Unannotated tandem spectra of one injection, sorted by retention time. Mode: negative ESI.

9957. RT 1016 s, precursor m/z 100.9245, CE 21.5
- below 5%: 57.0330
- above 60% of base peak: 100.9245

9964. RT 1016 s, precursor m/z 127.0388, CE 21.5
- above 60% of base peak: 83.0486,127.0387

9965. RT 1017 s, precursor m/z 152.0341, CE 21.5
- 5-25%: 57.0129,91.9297,92.9273,108.0438,120.8952
- above 60% of base peak: 152.0342

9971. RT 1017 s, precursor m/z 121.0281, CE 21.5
- below 5%: 70.8979
- 5-25%: 70.9021,94.0283
- above 60% of base peak: 121.0281

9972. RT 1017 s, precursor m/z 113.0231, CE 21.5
- above 60% of base peak: 68.9942

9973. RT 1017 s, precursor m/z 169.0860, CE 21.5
- below 5%: 69.0333,97.9068,161.0477,161.8841
- 5-25%: 71.0488,97.0643,123.0805,125.0594
- 25-60%: 169.0857
- above 60% of base peak: 125.0959

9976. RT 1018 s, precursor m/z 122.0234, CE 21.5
- 5-25%: 95.0124
- 25-60%: 94.0285
- above 60% of base peak: 122.0234

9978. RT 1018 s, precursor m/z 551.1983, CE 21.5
- below 5%: 190.0454,208.2327,369.4058,443.6538,450.9454,453.1963
- 5-25%: 68.9943
- above 60% of base peak: 112.9842

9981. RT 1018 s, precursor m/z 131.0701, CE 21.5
- 5-25%: 59.0123,69.0332,98.8756
- 25-60%: 85.0643,87.0437,99.9244,131.0699
- above 60% of base peak: 113.9248

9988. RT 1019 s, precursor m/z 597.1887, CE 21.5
- below 5%: 50.0534,74.9967,128.0415,164.9967,376.0724
- 5-25%: 71.0228,100.9319,112.9842
- 25-60%: 115.9193
- above 60% of base peak: 158.9744

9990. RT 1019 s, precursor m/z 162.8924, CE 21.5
- below 5%: 50.0207,58.9189,116.9273,118.9231,119.0489,142.9241
- 5-25%: 118.9914
- above 60% of base peak: 162.8925

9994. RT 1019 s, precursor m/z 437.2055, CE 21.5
- below 5%: 79.9199,154.8365,172.0242,175.7882
- above 60% of base peak: 112.9842

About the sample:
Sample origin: Solanum lycopersicum
Instrument: Thermo Q Exactive Plus Orbitrap
Treatment: control (no waterlogging)
Method: C30 reversed phase, negative mode
Extract: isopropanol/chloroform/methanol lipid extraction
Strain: Moneymaker
Material: roots
Dataset: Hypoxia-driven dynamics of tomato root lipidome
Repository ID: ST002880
